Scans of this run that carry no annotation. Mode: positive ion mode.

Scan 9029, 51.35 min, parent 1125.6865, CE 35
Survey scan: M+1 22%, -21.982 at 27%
1107.6821 24
1106.9258 8
1097.6824 4
1067.6938 100
1066.9026 43
1066.0953 10
1039.6323 4
996.6560 7
995.6099 5
864.5409 2

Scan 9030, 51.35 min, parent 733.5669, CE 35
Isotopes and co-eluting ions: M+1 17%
716.0825 9
687.3719 9
621.5722 100
620.9070 23
612.1025 8
599.6683 10
576.5720 14
571.4832 55
570.3134 11
553.4862 10

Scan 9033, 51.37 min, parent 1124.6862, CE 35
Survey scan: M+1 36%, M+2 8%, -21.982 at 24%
1106.6637 23
1105.8511 13
1096.6246 5
1067.5546 2
1066.6129 100
1065.6458 40
1038.6846 4
995.6918 8
994.5759 3
864.6083 2

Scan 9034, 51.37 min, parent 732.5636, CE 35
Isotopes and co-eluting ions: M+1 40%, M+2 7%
714.1452 3
622.3163 5
620.4086 8
589.5701 2
575.4389 8
570.3456 100
552.4250 8
534.2766 2

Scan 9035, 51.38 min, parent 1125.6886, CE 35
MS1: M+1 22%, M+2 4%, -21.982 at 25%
1107.6239 31
1106.5675 11
1097.6880 5
1067.6768 100
1066.8132 67
1065.8855 6
1039.6260 4
996.6230 8
995.6545 4

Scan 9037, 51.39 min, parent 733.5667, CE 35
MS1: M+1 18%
622.2969 15
621.3431 100
612.3724 8
611.7504 10
599.3102 17
594.3404 8
593.3476 17
576.5633 13
571.4313 58
570.3603 21

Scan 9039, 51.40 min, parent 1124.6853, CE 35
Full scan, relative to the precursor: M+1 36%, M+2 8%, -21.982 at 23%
1106.6282 23
1105.6611 12
1096.6106 4
1066.6158 100
1065.6589 50
1038.6129 3
995.5184 7
994.4801 4
864.4883 2

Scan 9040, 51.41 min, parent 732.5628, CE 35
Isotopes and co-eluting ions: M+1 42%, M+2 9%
715.0353 3
714.0000 3
687.2933 2
620.4896 15
612.0701 5
593.3325 2
575.5289 12
570.3978 100
552.3755 12

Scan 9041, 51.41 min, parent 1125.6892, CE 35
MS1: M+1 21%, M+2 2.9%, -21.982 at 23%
1107.6365 28
1106.6509 14
1097.7302 4
1096.7041 2
1067.6110 100
1066.5642 79
1039.6654 3
1038.6473 3
996.7153 5
995.6956 5

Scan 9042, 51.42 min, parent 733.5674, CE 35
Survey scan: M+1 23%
622.3485 8
621.4117 100
620.7625 10
612.2678 25
599.5353 7
590.7598 7
576.4467 7
571.3087 62
570.0788 5
521.3087 7

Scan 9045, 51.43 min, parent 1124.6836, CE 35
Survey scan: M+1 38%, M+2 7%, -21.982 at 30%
1106.6240 29
1105.6317 16
1096.6318 4
1066.6619 100
1065.7872 87
1038.6177 5
1037.7024 3
995.5745 9
994.5262 6
864.5354 2

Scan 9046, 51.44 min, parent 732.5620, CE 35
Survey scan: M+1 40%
714.5688 2
620.4695 12
575.4423 14
570.3224 100
552.3880 11

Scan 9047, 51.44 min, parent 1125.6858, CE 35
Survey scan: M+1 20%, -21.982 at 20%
1107.6835 27
1106.6404 25
1096.5334 5
1067.6238 95
1066.6909 100
1065.9695 11
1039.6738 5
1038.6616 4
996.6180 5
995.7775 9

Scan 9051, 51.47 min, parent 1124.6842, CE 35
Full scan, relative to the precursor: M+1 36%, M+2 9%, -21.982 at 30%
1106.5947 28
1105.6140 12
1096.6868 4
1095.8661 3
1066.6315 100
1065.7209 67
1038.6760 4
995.6160 7
994.7126 6
864.6334 2

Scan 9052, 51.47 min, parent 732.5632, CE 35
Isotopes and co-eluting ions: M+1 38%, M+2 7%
715.0688 4
700.6691 2
622.5200 5
620.4654 25
611.0349 5
589.5571 3
575.4505 23
570.3784 100
552.3481 8
534.5278 3

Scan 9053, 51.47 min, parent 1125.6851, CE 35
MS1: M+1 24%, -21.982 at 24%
1107.6459 28
1106.5972 12
1097.7479 4
1068.5090 2
1067.6088 100
1066.5497 60
1039.6011 4
1038.6377 2
996.6584 7
995.5991 5

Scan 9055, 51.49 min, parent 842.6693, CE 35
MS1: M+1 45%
824.4412 10
730.3152 3
680.4203 100
662.5625 10

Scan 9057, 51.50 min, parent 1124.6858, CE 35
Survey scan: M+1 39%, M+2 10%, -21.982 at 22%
1106.6401 21
1105.7889 8
1096.7706 3
1066.6427 100
1065.6313 34
1038.6481 3
995.6868 7

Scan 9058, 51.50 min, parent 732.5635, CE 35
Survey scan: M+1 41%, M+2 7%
714.5512 6
622.0186 3
620.5129 29
619.7726 9
589.5919 5
579.8370 3
575.5004 22
570.3148 100
552.5193 11
547.1263 3

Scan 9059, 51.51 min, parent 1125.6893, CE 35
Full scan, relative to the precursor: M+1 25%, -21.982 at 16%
1107.6509 15
1106.6160 25
1096.5933 4
1067.6201 57
1066.6770 100
1065.9790 13
1039.6238 2
1038.6594 4
996.6812 3
995.6689 7

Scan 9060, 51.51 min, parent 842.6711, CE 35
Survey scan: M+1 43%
824.4996 7
793.3877 2
680.4610 100
662.4901 18
594.4622 3

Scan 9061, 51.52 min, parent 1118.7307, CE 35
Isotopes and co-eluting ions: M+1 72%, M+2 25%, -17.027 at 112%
1091.6497 100
1089.6294 28
1075.5848 29
988.2380 24
978.8318 21
910.6340 28
877.6154 21
876.4612 26
781.4194 23
736.4891 30

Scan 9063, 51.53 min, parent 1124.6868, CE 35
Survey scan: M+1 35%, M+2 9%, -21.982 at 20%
1106.6641 28
1105.6853 18
1096.7816 4
1095.7324 4
1066.6550 100
1065.6621 83
1038.7041 4
1037.6660 2
995.6003 8
994.6199 6

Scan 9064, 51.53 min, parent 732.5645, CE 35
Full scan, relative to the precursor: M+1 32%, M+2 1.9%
701.2987 5
622.1916 3
620.4987 38
619.7355 5
612.2912 7
589.3810 4
575.4173 21
570.3714 100
552.6541 10
534.4319 3

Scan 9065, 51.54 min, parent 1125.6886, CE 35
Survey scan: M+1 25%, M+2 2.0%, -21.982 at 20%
1107.6150 27
1106.5583 11
1097.6848 4
1067.6199 100
1066.6085 53
1039.6537 3
996.5769 6
995.6165 4

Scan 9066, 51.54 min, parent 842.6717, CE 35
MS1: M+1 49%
824.5428 8
806.5002 3
681.4616 3
680.4826 100
662.5627 11
599.4988 4

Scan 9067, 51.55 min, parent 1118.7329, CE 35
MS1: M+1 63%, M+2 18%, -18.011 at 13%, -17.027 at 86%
1091.6279 100
1089.5173 39
962.5770 57
910.5552 30
877.4031 67
782.7562 35
779.5740 36
765.7925 29
654.3960 35
601.4260 47

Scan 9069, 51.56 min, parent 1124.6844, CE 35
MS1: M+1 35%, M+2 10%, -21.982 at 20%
1106.5906 25
1105.6390 13
1096.7356 3
1095.7233 2
1066.6132 100
1065.6289 59
1038.6497 3
995.6472 7
994.5093 5

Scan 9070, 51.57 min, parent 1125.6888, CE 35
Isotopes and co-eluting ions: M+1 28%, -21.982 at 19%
1107.6697 26
1106.6379 18
1097.5857 4
1096.6537 3
1067.6240 100
1066.5999 89
1039.6240 3
996.6199 6
995.6383 5
994.9407 2

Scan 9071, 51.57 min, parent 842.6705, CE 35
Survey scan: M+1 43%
824.5656 7
823.9535 5
778.5712 3
759.6479 2
751.5306 2
711.4553 2
685.3635 2
680.4490 100
662.4909 14

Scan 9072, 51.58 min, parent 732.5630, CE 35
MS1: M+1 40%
715.2012 5
714.2676 8
622.3510 4
620.5146 44
593.3107 9
589.5282 11
575.4670 44
570.3841 100
552.3795 17
451.2214 5

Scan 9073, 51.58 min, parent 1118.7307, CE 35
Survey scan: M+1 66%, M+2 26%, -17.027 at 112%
1091.5912 60
1090.9197 31
1089.7483 100
1075.2622 46
1057.7504 37
1022.8477 32
1008.6654 34
991.8346 39
877.4644 54
753.7798 45

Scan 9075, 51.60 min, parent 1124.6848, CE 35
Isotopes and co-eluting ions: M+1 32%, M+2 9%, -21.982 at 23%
1106.6481 23
1105.7170 19
1096.7825 4
1095.5208 2
1066.6155 100
1065.6238 70
1038.6228 4
1037.6331 2
995.5894 7
994.5977 6

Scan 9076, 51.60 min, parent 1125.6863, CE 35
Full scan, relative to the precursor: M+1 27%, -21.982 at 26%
1107.6733 28
1106.5900 12
1097.6616 4
1096.6619 2
1067.6268 100
1066.6145 61
1039.6339 4
1038.5583 3
996.6790 6
995.6221 5

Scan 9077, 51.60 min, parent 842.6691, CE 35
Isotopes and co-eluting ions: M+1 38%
824.8589 6
810.7071 2
768.7747 2
760.7681 3
680.4881 100
662.4854 12
599.3271 3

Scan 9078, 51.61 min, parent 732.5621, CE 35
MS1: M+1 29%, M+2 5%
714.6170 9
669.9485 4
634.5795 5
620.3516 48
611.2295 8
593.4609 5
589.4102 4
575.5740 40
570.3539 100
552.3047 7

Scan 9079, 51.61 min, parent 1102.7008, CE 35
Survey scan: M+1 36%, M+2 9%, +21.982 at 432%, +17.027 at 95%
1084.5801 50
1044.4138 25
892.4585 18
666.3973 100
665.2701 81
648.2972 26
647.3433 30
607.3331 11
486.3641 20
485.3096 20

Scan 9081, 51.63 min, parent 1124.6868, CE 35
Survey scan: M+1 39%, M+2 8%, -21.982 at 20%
1106.6587 23
1105.6166 11
1096.6831 3
1067.5780 3
1066.6221 100
1065.6594 47
1038.6410 4
1037.8013 3
995.5732 7
994.5559 4

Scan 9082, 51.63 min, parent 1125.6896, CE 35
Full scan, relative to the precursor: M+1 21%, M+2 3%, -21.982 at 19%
1107.6262 22
1106.5818 26
1097.7249 4
1096.6180 4
1067.6155 85
1066.6965 100
1066.0793 23
1038.7610 4
996.6768 5
995.6593 8

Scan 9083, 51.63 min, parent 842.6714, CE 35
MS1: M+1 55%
824.5058 4
810.5170 3
680.5461 100
679.9178 19
662.4704 17
599.5176 2

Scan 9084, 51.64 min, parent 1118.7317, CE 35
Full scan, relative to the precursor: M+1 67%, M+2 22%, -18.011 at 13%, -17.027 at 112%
1091.5773 100
1090.6305 17
1089.5928 59
985.5338 16
962.6501 62
948.6432 25
782.7175 17
693.2989 15
602.5565 15
498.0492 18

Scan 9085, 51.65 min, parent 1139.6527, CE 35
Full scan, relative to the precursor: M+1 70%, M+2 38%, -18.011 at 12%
1121.5967 41
1111.7788 3
1082.5422 2
1081.5721 100
1053.5519 3
1010.5972 4

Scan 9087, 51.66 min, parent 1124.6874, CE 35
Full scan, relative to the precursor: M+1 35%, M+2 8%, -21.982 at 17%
1106.6997 23
1105.8239 10
1096.7216 3
1067.5796 2
1066.6351 100
1065.6667 35
1038.7401 3
995.6006 7
994.6709 5
864.4484 3

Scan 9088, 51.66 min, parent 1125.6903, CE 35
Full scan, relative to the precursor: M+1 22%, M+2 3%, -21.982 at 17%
1107.6334 29
1106.6406 24
1097.6348 3
1096.6052 3
1067.6036 100
1066.5627 100
1039.5668 3
1038.7760 3
996.5659 7
995.5874 7

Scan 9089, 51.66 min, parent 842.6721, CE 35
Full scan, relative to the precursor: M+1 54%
824.2693 4
820.0272 2
680.4184 100
662.5934 8
599.5768 2

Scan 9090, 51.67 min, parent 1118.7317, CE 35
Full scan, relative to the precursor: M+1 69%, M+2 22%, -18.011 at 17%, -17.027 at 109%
1091.7106 100
1090.9620 26
1074.6616 8
1022.0291 11
1008.6268 24
1003.0840 11
962.6119 21
877.6592 21
654.6167 11
445.2665 13

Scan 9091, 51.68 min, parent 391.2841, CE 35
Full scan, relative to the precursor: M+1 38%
278.8976 23
260.4226 7
167.0723 21
149.1224 100

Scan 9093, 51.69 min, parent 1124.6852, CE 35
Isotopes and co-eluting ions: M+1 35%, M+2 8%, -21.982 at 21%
1106.6344 24
1105.6714 10
1096.6266 4
1067.7305 2
1066.6240 100
1065.6057 46
1038.6060 3
995.5828 6
994.5707 4

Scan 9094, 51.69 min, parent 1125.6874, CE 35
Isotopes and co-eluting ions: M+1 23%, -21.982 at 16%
1107.6550 28
1106.6187 22
1097.6418 3
1096.6764 4
1067.5975 100
1066.6075 99
1065.8640 10
1039.6718 4
996.5741 8
995.6460 6

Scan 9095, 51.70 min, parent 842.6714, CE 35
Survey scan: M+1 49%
824.5238 4
680.3788 100
662.3971 8
616.5334 2
599.3091 2

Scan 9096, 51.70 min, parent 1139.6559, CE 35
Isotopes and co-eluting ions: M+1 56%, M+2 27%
1121.6125 36
1111.5750 3
1082.6743 2
1081.5479 100
1053.7346 2
1010.5118 4

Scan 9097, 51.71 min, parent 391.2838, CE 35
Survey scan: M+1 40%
278.9305 24
260.2516 7
166.9548 25
149.0399 100

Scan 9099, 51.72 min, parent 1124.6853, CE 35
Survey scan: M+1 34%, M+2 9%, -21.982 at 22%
1106.6703 27
1105.6681 18
1096.6426 4
1095.6445 3
1066.6305 100
1065.6338 89
1038.5918 4
1037.6490 4
995.6145 6
994.5431 6

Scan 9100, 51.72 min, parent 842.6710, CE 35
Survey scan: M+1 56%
824.6677 5
788.6498 2
680.3714 100
662.4199 9
599.6467 2

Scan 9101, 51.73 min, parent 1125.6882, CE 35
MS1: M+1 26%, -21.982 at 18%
1107.7034 28
1106.7019 9
1097.7676 4
1067.6514 100
1066.7939 45
1065.9695 7
1039.6638 4
996.6636 5
995.8585 4

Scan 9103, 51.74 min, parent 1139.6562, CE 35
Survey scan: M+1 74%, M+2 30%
1121.5621 39
1111.6649 2
1082.5576 2
1081.5889 100
1053.5989 3
1010.5089 4

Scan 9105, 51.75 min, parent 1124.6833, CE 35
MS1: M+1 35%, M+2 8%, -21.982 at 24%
1106.6208 24
1105.6660 11
1096.8237 3
1066.6185 100
1065.6080 56
1038.6486 3
1037.8606 2
995.6021 6
994.5513 5

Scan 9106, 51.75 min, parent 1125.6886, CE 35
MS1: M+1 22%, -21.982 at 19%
1107.6680 25
1106.7927 10
1097.6466 4
1067.5806 100
1066.5261 53
1039.6245 3
1038.8143 2
996.6223 6
995.6475 4

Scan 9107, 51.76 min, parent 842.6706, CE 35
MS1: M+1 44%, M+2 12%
824.4610 4
806.2366 2
680.3993 100
662.5130 12
599.4275 2

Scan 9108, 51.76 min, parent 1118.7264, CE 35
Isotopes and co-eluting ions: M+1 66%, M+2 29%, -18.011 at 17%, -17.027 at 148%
1091.6105 100
1089.7385 13
1008.5972 25
1007.4702 25
962.6187 14
910.4999 26
906.3202 15
815.9622 15
763.5177 29
736.3218 18

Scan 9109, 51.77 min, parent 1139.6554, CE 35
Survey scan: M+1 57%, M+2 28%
1121.5771 40
1111.6660 3
1082.5797 3
1081.5977 100
1080.9839 6
1053.4905 2
1010.5322 5

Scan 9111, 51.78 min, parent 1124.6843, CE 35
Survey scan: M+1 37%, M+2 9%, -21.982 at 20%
1106.6411 22
1105.7441 9
1096.7732 3
1066.6288 100
1065.6458 33
1038.6556 3
995.6077 7
994.6248 3

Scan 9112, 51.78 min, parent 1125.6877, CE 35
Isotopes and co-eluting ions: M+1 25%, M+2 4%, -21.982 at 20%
1107.6646 25
1106.6117 23
1097.6366 4
1096.5349 4
1067.6071 99
1066.5867 100
1039.7201 4
1038.6129 3
996.6196 7
995.6025 7

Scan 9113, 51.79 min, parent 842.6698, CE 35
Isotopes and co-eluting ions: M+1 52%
824.7861 6
824.0039 4
806.4785 2
680.4359 100
662.2913 5
599.6317 4

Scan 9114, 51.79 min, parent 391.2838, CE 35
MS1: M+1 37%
279.0034 27
167.0755 23
149.0332 100

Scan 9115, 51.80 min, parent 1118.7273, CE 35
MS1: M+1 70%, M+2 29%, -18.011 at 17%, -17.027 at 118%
1091.6163 100
1090.4915 63
1075.8760 41
1074.5698 40
1008.4495 67
964.6512 21
962.7528 28
892.3712 29
694.5649 22
588.3744 30

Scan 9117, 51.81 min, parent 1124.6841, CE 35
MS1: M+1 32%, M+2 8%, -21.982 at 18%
1106.6777 24
1105.7922 8
1096.6245 4
1066.6619 100
1065.7284 39
1038.6533 4
995.6604 7
994.5881 3
899.5315 2

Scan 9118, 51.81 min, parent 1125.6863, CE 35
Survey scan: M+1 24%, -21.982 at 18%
1107.6682 27
1106.5914 16
1097.6919 2
1067.6060 100
1066.5269 80
1039.7491 3
1038.8656 3
996.5660 7
995.5581 6

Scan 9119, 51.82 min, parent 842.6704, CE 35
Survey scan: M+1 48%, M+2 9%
824.4941 4
777.2074 2
680.5029 100
662.5969 13

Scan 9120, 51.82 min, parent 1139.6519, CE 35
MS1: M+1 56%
1121.6301 40
1111.4578 3
1081.5369 100
1053.5848 3
1010.5621 4

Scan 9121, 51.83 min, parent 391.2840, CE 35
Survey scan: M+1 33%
278.9791 27
167.1035 23
149.0718 100

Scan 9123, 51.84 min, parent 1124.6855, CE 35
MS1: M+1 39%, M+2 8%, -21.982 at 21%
1106.6501 26
1105.6262 19
1096.6104 4
1095.6101 3
1066.6055 100
1065.6047 82
1038.6318 4
1037.7153 3
995.5703 7
994.5474 6

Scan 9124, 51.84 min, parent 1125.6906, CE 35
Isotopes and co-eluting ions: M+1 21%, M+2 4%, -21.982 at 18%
1107.6439 25
1106.6074 18
1097.6539 4
1096.6790 4
1067.6252 100
1066.5881 79
1039.6818 4
1038.6995 2
996.7073 6
995.5856 6

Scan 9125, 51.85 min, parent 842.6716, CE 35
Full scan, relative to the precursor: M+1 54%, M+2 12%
824.1541 3
777.5170 2
680.4157 100
662.4871 12
599.1625 4

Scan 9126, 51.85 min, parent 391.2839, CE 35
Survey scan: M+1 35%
278.9479 21
259.8814 3
167.0742 20
149.1488 100

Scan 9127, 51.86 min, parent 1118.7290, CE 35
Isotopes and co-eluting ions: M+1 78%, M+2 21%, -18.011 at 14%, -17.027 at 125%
1091.5667 100
1089.4945 17
1060.9387 16
1008.4158 46
990.6433 32
943.4111 15
910.7151 16
880.6189 22
833.4696 15
763.2513 29

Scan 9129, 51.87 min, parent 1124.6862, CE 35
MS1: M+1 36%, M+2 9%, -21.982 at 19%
1106.6200 24
1105.6221 12
1096.5706 4
1067.5402 3
1066.6118 100
1065.6541 54
1038.6650 4
1037.7051 2
995.5596 7
994.5487 4

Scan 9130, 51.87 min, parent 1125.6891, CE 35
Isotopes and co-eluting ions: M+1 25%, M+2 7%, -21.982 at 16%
1107.6385 25
1106.5758 17
1096.6069 4
1067.5955 100
1066.6458 77
1065.6759 5
1039.7338 4
1038.6334 3
996.5948 7
995.5942 6

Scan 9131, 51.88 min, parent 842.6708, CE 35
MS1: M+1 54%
824.6226 6
680.4593 100
662.6114 9
644.5884 3
599.4080 3

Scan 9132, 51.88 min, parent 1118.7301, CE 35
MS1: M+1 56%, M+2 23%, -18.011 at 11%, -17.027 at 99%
1101.5526 28
1091.5272 100
1090.1107 28
1075.9304 16
1075.0641 18
1008.4377 16
990.0920 17
962.5723 38
915.5200 24
828.7791 22

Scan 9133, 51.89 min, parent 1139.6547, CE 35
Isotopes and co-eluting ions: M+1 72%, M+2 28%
1121.6116 37
1111.5457 4
1082.5647 2
1081.5486 100
1053.5742 3
1010.5057 4

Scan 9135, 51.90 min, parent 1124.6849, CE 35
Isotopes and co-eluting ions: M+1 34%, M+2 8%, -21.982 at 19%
1106.6196 26
1105.6630 15
1096.6479 4
1095.6487 3
1066.6161 100
1065.6624 70
1038.6719 4
1037.6050 3
995.6606 6
994.6655 6

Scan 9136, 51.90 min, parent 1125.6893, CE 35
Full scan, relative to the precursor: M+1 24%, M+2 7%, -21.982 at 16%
1107.6698 24
1106.6530 20
1097.6989 3
1096.6394 5
1067.6211 94
1066.6274 100
1039.7271 3
1038.6936 3
996.5675 8
995.6195 7

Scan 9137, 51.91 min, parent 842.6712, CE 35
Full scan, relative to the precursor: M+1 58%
824.7307 3
730.5197 3
680.3749 100
662.6568 8
644.4816 3

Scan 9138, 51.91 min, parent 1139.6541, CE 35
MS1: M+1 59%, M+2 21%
1121.6104 34
1111.5779 2
1082.5149 2
1081.5607 100
1053.5563 2
1010.5638 3

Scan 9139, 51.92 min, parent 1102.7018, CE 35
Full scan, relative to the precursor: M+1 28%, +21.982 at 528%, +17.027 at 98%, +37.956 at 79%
1084.5547 47
1044.3878 25
893.2330 8
666.2748 83
665.2802 100
648.3494 30
647.2233 25
607.3347 9
486.2674 16
485.2657 30

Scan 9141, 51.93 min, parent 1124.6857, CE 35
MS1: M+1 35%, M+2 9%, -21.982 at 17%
1106.6703 26
1105.6697 12
1096.7091 4
1067.6584 4
1066.6235 100
1065.6128 58
1038.7139 4
995.5745 6
994.5765 5
863.5114 2

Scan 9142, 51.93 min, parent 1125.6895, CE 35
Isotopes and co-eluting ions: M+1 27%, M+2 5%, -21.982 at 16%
1107.6301 29
1106.6312 17
1097.6115 4
1096.5890 3
1067.6099 100
1066.6465 70
1065.9333 9
1039.6860 4
996.6219 6
995.6305 5

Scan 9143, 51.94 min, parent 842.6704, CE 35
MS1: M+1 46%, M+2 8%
824.4872 5
823.2056 3
680.3853 100
662.6157 18

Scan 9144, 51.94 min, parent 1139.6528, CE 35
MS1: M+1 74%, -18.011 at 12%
1121.5990 38
1111.6252 3
1081.5610 100
1053.5594 3
1010.5513 4

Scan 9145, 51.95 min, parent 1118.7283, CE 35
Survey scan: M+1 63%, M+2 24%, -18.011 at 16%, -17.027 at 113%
1091.8394 100
1090.7408 24
1089.6442 19
1074.8188 35
1008.5623 67
962.6602 40
924.4598 21
910.6586 17
877.4998 28
694.6173 18

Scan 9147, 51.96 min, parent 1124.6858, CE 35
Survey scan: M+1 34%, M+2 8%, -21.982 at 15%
1106.7041 27
1105.6460 21
1096.6055 4
1095.6145 4
1066.5988 100
1065.6355 88
1038.5854 4
1037.6316 3
995.5084 7
994.5250 7

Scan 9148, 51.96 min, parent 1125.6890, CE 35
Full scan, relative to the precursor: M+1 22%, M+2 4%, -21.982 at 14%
1107.6407 27
1106.6150 23
1097.6346 4
1096.5679 3
1067.5913 93
1066.5752 100
1039.5378 5
1038.5773 4
996.6213 6
995.5837 7

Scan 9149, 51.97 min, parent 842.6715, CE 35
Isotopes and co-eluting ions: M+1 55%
824.5043 7
806.6429 3
680.4716 100
662.6567 9
644.7505 2
599.6246 2

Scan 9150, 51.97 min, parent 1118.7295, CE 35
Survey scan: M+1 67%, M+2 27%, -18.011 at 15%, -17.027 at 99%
1091.5331 100
1075.6382 56
1073.6130 42
998.7371 25
962.3745 45
960.5074 28
936.3922 25
909.2446 26
799.3942 23
602.4176 24

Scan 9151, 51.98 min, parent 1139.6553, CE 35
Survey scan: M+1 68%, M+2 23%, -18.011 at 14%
1121.6262 42
1111.6741 2
1082.5669 3
1081.5284 100
1053.5957 3
1010.5253 4

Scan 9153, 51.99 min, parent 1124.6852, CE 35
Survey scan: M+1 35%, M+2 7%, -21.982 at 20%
1106.6073 26
1105.6436 16
1096.6533 4
1095.6089 3
1066.6461 100
1065.6862 79
1038.6630 4
1037.6814 2
995.5673 7
994.5775 6

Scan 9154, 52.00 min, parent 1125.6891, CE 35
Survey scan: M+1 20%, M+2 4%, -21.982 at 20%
1107.6616 31
1106.6584 24
1097.7306 4
1096.5603 4
1067.6565 90
1066.7875 100
1066.0743 24
1039.6299 5
996.6919 8
995.6379 6

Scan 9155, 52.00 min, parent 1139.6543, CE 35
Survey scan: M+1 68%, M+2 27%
1121.6041 38
1111.6533 3
1081.5613 100
1053.6079 2
1010.5549 4

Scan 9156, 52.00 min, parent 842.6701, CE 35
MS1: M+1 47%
824.6016 4
704.0908 2
681.1681 2
680.3773 100
662.5580 9
644.4068 3
599.4322 3

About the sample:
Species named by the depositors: Brassica oleracea var. capitata
Acquired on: LTQ-FT (Thermo Fisher Scientific)
Sample: organism: Brassica oleracea var. capitata; cultivar: K7-705; tissue: leaf
Dataset: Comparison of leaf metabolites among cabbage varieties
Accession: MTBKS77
